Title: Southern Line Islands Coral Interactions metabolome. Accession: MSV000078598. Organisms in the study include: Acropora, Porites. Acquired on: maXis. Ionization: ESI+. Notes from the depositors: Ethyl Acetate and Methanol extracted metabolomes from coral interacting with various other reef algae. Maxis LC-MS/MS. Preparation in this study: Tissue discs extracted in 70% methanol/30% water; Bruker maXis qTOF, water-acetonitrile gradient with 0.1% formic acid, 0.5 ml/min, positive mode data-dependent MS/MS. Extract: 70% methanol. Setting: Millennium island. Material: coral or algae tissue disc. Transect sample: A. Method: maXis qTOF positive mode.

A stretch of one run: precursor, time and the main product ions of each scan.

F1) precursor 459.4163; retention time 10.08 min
strong (>30%): 459.416
medium (5-30%): 105.069 155.063 164.040 223.845 249.182 265.139 291.122 299.112 357.413 363.216 371.317 389.284 389.718 401.262 419.217 419.327 445.271

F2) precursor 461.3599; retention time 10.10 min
strong (>30%): 171.805 193.082 293.163 316.160 333.276 337.215 373.296 389.252 391.201 399.361 403.268 458.473 459.257 459.312 459.342 459.417 459.477 461.357

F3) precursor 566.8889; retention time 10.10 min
strong (>30%): 226.949 564.383
medium (5-30%): 123.115 158.962 159.172 165.087 208.103 215.133 227.955 282.315 399.722 502.406 563.377 564.653 564.845 564.936 565.335 565.383

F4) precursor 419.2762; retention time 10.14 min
strong (>30%): 417.257 417.291 419.274
medium (5-30%): 73.991 111.077 149.060 158.966 161.086 163.109 181.086 235.123 237.107 268.298 293.141 294.175 319.110 371.237 372.276

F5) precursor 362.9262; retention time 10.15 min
strong (>30%): 158.962 226.948 361.153 361.224 361.270
medium (5-30%): 138.130 165.089 189.084 191.103 231.076 233.113 251.194 293.176 301.173 303.194 359.957 360.150 361.049

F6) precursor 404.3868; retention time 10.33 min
strong (>30%): 245.153 335.113 345.156 402.407
medium (5-30%): 173.023 179.101 187.132 209.080 237.074 238.044 261.104 273.175 276.123 293.169 315.168 346.171 347.185 402.364

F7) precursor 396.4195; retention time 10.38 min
strong (>30%): 172.172 284.290 394.401 396.423
medium (5-30%): 112.116 144.131 156.170 158.971 163.108 172.141 179.104 181.089 195.097 252.142 270.284 280.283 285.295 394.218

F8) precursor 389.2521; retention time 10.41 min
strong (>30%): 389.251
medium (5-30%): 110.937 123.041 139.077 145.066 165.051 178.982 219.854 229.117 236.102 257.151 259.104 301.209 303.167 326.308 331.269 387.211 387.238

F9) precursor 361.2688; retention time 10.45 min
strong (>30%): 95.085 111.081 123.048 139.116 151.121 153.082 158.961 166.969 194.098 209.075 251.150 255.150 271.077 294.145 300.204 303.191 359.250 359.376

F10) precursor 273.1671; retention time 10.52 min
strong (>30%): 273.165
medium (5-30%): 121.100 133.103 136.926 140.904 214.107 246.214
weak (<5%): 127.998

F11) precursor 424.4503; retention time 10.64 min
strong (>30%): 123.079 172.165 424.453
medium (5-30%): 123.037 158.966 177.155 181.089 189.016 200.204 217.043 228.226 251.191 263.090 294.285 295.156 306.144 323.184 422.338

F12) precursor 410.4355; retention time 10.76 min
strong (>30%): 156.141 158.154 408.416
medium (5-30%): 65.892 102.091 118.862 137.131 138.122 159.160 179.100 182.196 186.187 214.222 231.096 295.158 324.313 390.416 393.426

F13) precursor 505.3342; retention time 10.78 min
strong (>30%): 503.404 505.331
medium (5-30%): 123.045 123.116 125.051 197.123 235.098 270.313 305.238 333.268 347.299 396.437 435.276 436.793 445.286 502.463 503.312 503.370

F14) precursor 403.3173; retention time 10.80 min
strong (>30%): 115.096 217.040 245.093 266.148 288.154 293.125 313.199 332.215 334.203 345.196 360.255 361.268 386.240 401.191 401.241 401.253 401.299 403.318

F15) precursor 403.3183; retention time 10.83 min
strong (>30%): 95.083 121.060 128.835 178.125 225.949 247.198 248.122 263.171 265.171 290.144 305.139 307.194 333.203 345.232 347.170 347.196 347.255 401.226

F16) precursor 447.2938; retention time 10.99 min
strong (>30%): 447.294
medium (5-30%): 109.101 144.080 233.114 259.026 317.180 335.175 335.218 336.189 347.182 365.320 385.229 389.223 402.313 445.219 445.270 445.331 445.368

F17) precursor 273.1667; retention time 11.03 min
strong (>30%): 149.130 172.097 185.118 196.113 202.169 214.118 256.258 271.156 273.167
medium (5-30%): 135.002 171.104 243.160 253.176

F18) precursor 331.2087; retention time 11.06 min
strong (>30%): 331.209
medium (5-30%): 107.093 123.077 124.894 146.099 161.058 197.107 199.130 215.124 239.083 240.267 245.106 275.122 285.172 309.969 314.241 329.169 329.194

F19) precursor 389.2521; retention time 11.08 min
strong (>30%): 389.250
medium (5-30%): 103.958 104.998 143.107 166.083 178.984 199.100 277.138 320.124 387.201 387.241
weak (<5%): 130.160 209.149 223.896 271.149 282.082 295.183 332.161

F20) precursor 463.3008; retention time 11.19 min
strong (>30%): 461.277 463.299
medium (5-30%): 158.961 221.167 255.312 293.145 297.122 341.133 351.209 377.193 377.249 380.186 401.195 405.192 415.353 431.262 460.366 461.366

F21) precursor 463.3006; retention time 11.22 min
strong (>30%): 463.300
medium (5-30%): 127.040 151.155 179.059 193.081 238.240 249.194 261.094 278.111 347.252 351.185 365.187 403.210 446.186 461.275 461.287 461.323 461.354

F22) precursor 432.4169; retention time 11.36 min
strong (>30%): 158.963
medium (5-30%): 111.008 135.122 148.117 158.985 160.968 191.104 195.173 205.121 226.951 237.136 247.133 275.109 279.195 293.166 344.188 374.236 432.416

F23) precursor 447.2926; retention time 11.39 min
strong (>30%): 447.290
medium (5-30%): 107.968 110.110 178.989 181.049 188.984 193.087 219.103 289.213 293.125 297.112 321.162 385.233 385.269 444.344 445.242 445.277 445.361

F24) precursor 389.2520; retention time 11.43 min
strong (>30%): 389.248
medium (5-30%): 107.086 109.060 123.077 178.993 193.082 225.137 232.944 249.114 253.012 273.168 303.156 333.270 341.193 387.083 387.231 387.236 387.290

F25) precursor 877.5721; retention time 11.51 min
strong (>30%): 215.124
medium (5-30%): 212.120 213.109 216.126 217.104 218.107
weak (<5%): 211.132 213.148 214.117 214.264 215.080 217.072 341.134 362.930 685.420 685.441

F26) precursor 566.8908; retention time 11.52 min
strong (>30%): 226.949 564.381
medium (5-30%): 147.113 158.806 158.965 215.141 227.951 231.065 262.247 280.270 282.313 295.314 354.326 404.397 546.526 563.386 564.846 565.373

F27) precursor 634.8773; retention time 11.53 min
strong (>30%): 226.949 294.937 362.922 430.910 631.498
medium (5-30%): 118.098 233.117 288.962 293.132 363.931 364.949 405.292 410.066 462.390 523.660 632.372 632.501 633.342

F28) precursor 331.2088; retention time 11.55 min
strong (>30%): 331.204
medium (5-30%): 109.114 111.077 163.141 173.049 193.087 197.051 205.162 214.123 218.117 219.133 273.138 289.141 312.162 327.394 327.794 329.114 329.187

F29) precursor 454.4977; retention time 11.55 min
strong (>30%): 226.250 454.497
medium (5-30%): 109.102 128.149 179.181 202.219 212.243 227.251 230.244 254.286 255.290 258.279 261.143 264.116 362.332 436.479 436.507 437.486

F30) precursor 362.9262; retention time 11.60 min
strong (>30%): 158.963 226.951 361.225 361.267
medium (5-30%): 153.050 233.080 233.114 251.124 275.156 275.195 282.998 291.199 293.896 296.196 300.935 301.155 306.105 361.173

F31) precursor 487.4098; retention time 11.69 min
strong (>30%): 109.101 123.043 151.032 215.132 217.078 226.105 230.921 256.171 293.165 296.288 420.248 430.357 455.312 485.267 485.343 485.394 487.409
medium (5-30%): 132.986

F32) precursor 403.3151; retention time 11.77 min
strong (>30%): 99.046 145.068 150.866 198.086 233.113 273.168 279.145 289.172 301.163 303.194 313.197 331.197 335.150 345.240 401.209 401.267 401.301 403.316

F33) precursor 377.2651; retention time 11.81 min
strong (>30%): 107.969 319.184 375.240 377.270
medium (5-30%): 111.083 121.102 147.074 165.089 194.089 249.104 282.268 284.154 303.197 319.152 358.256 360.112 375.175 375.300

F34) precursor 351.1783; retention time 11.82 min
strong (>30%): 107.084 235.129 253.112 283.145 332.197 335.211 349.184
medium (5-30%): 121.058 123.074 133.988 155.068 237.102 247.132 274.113 278.788 293.172 314.187 333.228

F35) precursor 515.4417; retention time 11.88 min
strong (>30%): 515.441
medium (5-30%): 106.949 123.041 132.987 134.104 221.064 276.242 339.188 356.841 375.297 377.239 453.290 476.308 484.277 513.313 513.380 513.411 513.450

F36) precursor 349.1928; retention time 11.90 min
strong (>30%): 104.996 121.056 123.038 135.043 147.000 163.072 163.116 191.065 235.145 261.181 275.158 287.138 289.137 291.118 292.151 346.344 347.197 347.252

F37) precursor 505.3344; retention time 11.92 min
strong (>30%): 505.335
medium (5-30%): 98.098 123.039 153.053 238.118 291.159 291.227 304.117 371.160 415.416 502.388 502.425 502.453 502.528 503.222 503.309 503.349 503.406

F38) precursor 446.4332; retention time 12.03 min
strong (>30%): 90.980 106.950 123.039 158.965 175.031 189.051 223.096 259.091 263.122 303.083 335.217 359.252 361.273 385.298 444.300 444.351 444.477 446.435

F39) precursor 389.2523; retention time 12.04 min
strong (>30%): 389.250
medium (5-30%): 103.007 123.039 134.092 139.032 153.089 168.113 170.095 189.122 263.089 277.140 295.197 303.184 331.197 341.191 373.272 387.172 387.232

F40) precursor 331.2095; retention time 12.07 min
strong (>30%): 331.208
medium (5-30%): 113.060 118.967 121.102 169.059 175.118 194.048 195.098 197.115 198.131 205.034 240.267 252.025 259.127 267.058 273.104 286.279 329.191

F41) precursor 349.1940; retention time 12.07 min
strong (>30%): 107.008 109.110 123.044 178.131 233.114 235.096 236.095 237.103 239.136 251.129 259.168 273.145 279.118 289.088 293.132 329.172 346.200 347.200

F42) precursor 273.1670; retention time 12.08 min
strong (>30%): 125.094 136.003 169.958 179.969 191.178 200.108 248.166 273.164
medium (5-30%): 123.110 136.028 182.087
weak (<5%): 252.318

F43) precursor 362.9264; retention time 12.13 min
strong (>30%): 158.962 361.232 361.269
medium (5-30%): 199.095 219.091 221.078 226.952 243.181 249.146 267.126 267.227 271.329 275.194 293.171 301.215 303.167 305.138 360.209

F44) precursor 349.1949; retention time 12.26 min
strong (>30%): 91.054 121.084 123.039 179.115 189.087 191.064 219.136 264.711 277.146 291.146 291.227 303.201 305.225 309.352 343.055 347.181 347.210 347.259

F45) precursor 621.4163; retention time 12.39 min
strong (>30%): 282.319 619.324 619.412 621.416
medium (5-30%): 140.038 177.139 223.200 275.159 284.290 289.190 312.673 418.114 492.549 510.560 520.582 571.465 618.409 618.978

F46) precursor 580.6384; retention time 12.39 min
strong (>30%): 226.954 242.923 243.952 254.283 282.313 283.314 284.294 577.366
medium (5-30%): 153.085 156.990 170.197 257.271 449.245 502.786 510.571 520.593 524.528 578.379

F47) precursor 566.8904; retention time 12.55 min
strong (>30%): 226.951 282.315 520.578
medium (5-30%): 93.057 158.964 227.953 254.272 283.318 521.580 522.587 563.364 564.381 565.368
weak (<5%): 265.966 268.297 317.147 362.185 548.569

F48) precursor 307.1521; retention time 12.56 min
strong (>30%): 47.916 66.986 126.892 148.978 155.108 193.084 209.083 212.116 226.114 305.150 307.152
medium (5-30%): 247.132 288.242

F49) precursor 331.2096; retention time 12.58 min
strong (>30%): 331.208
medium (5-30%): 109.027 109.083 119.093 135.008 141.055 160.110 193.073 205.122 209.077 215.232 237.148 240.201 250.161 263.056 326.796 329.158 329.345

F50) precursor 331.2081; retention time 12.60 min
strong (>30%): 331.208
medium (5-30%): 91.080 119.090 121.058 134.062 147.116 165.125 174.103 212.102 212.241 227.064 240.291 245.159 255.153 265.100 301.163 312.338 329.203

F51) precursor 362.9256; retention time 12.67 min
strong (>30%): 158.962 226.949 361.228 361.270
medium (5-30%): 90.976 123.043 128.079 193.081 196.105 237.151 249.195 269.306 293.172 303.150 305.171 305.193 345.159 361.154

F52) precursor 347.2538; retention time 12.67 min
strong (>30%): 65.031 97.069 99.046 123.040 123.079 199.851 205.053 211.137 217.154 221.111 246.891 268.073 273.079 273.160 275.122 287.145 291.152 317.168

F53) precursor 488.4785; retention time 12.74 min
strong (>30%): 109.104 138.085 158.962 189.112 193.086 216.935 240.134 265.138 307.312 317.208 331.270 349.132 349.195 401.344 431.367 458.271 486.397 488.484

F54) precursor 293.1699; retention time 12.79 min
strong (>30%): 158.964 160.128 291.165
medium (5-30%): 183.114 231.089 237.121 276.173 293.166

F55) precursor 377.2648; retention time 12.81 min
strong (>30%): 123.080 173.020 375.244
medium (5-30%): 108.061 122.096 158.966 179.143 180.086 193.126 207.103 250.108 264.184 265.172 291.146 295.810 301.081 309.139 317.196

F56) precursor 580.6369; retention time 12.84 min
strong (>30%): 226.950 254.282 255.290 267.116 282.318 443.232 492.546 493.553 577.397 578.321 578.336 578.639
medium (5-30%): 235.133 306.939 464.507 520.581 524.551 549.834

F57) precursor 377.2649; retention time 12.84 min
strong (>30%): 106.957 123.078 124.081 138.062 174.935 179.107 185.066 187.105 205.125 209.086 236.135 237.108 251.147 263.159 279.151 282.885 374.345 375.237

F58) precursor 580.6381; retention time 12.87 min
strong (>30%): 226.949 254.284 282.312 492.544 511.406 538.386 577.345 577.377 578.342
medium (5-30%): 126.131 133.089 268.295 283.319 308.960 310.088 338.236 493.557 573.012

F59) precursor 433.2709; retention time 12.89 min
strong (>30%): 158.961 373.236 431.265 431.348 433.274
medium (5-30%): 101.097 159.964 226.952 249.114 251.091 275.162 315.145 373.268 375.250 375.259 379.213 387.130 417.304

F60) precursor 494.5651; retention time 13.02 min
strong (>30%): 226.950 494.565
medium (5-30%): 121.065 123.041 158.964 193.085 206.127 236.141 251.123 254.279 351.171 380.800 435.246 480.179 491.354 492.287 492.331 492.508

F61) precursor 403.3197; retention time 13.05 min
strong (>30%): 132.984 163.062 168.113 181.081 196.111 215.133 313.201 324.860 331.200 343.223 347.137 359.274 401.220 401.298 403.322
medium (5-30%): 194.120 261.139 303.229

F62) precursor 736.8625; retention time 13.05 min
strong (>30%): 158.967 226.951 253.071 254.067 430.911 510.559
medium (5-30%): 94.975 157.112 168.115 218.915 240.149 273.149 362.923 410.921 448.915 465.224 522.603 701.940

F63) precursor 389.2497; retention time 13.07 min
strong (>30%): 389.251
medium (5-30%): 135.117 150.092 179.142 183.068 193.087 235.135 255.115 261.142 277.136 279.191 296.199 329.139 329.200 341.185 349.953 386.299 387.235

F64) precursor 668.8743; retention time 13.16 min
strong (>30%): 226.949 362.929 430.914 498.898
medium (5-30%): 90.980 158.921 158.961 186.129 213.118 242.929 294.934 325.065 349.239 391.950 401.208 566.895 648.426 665.477

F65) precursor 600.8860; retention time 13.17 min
strong (>30%): 226.950 430.917
medium (5-30%): 137.093 158.960 187.133 197.096 210.843 242.925 255.080 260.134 286.141 287.142 294.944 362.925 363.930 437.194 498.901 597.302

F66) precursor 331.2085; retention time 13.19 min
strong (>30%): 206.873 226.888 269.199 331.206
medium (5-30%): 153.072 173.985 178.872 189.862 190.873 196.878 201.854 240.266 241.267 241.848 271.080 274.106 312.194 329.192

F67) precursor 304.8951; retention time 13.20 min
strong (>30%): 90.974 157.015 181.081 183.030 184.877 193.084 210.903 212.241 213.117 224.951 229.002 235.133 243.945 245.121 259.004 261.152 272.879 303.171

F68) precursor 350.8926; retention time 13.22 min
strong (>30%): 95.083 136.923 197.026 214.918 216.955 221.107 234.108 235.126 269.065 283.125 290.137 291.111 310.126 313.031 322.172 333.152 349.202 349.248

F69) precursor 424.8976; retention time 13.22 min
strong (>30%): 214.915 220.933 232.928 250.944
medium (5-30%): 194.081 198.986 200.894 203.907 216.949 227.061 230.888 247.057 255.079 268.949 278.151 279.025 279.091 288.921

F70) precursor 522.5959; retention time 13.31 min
strong (>30%): 125.023 272.964 349.134 522.603
medium (5-30%): 98.072 216.924 253.142 259.091 312.109 342.170 399.228 407.872 420.240 440.837 442.498 452.883 463.263 481.268

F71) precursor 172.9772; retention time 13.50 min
strong (>30%): 90.942 96.995 98.957 116.929 124.994 129.022 134.939 136.972 138.957
medium (5-30%): 122.948 163.907

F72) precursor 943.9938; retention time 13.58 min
strong (>30%): 195.094 774.774 944.004
medium (5-30%): 627.797 722.767 735.714 764.604 796.435 827.775 830.262 889.526 901.970 925.619
weak (<5%): 482.395

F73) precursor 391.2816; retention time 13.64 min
strong (>30%): 139.011 149.028 153.084 164.923 166.080 192.871 216.905 221.851 253.978 288.921 289.355 311.157 339.870 351.324 351.873 373.229 387.799 389.258

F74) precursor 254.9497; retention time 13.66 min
strong (>30%): 100.981 107.086 115.058 117.073 142.969 155.922 160.977 165.901 167.914 168.926 170.960 174.931 175.914 183.911 195.913 203.935 234.947 235.930
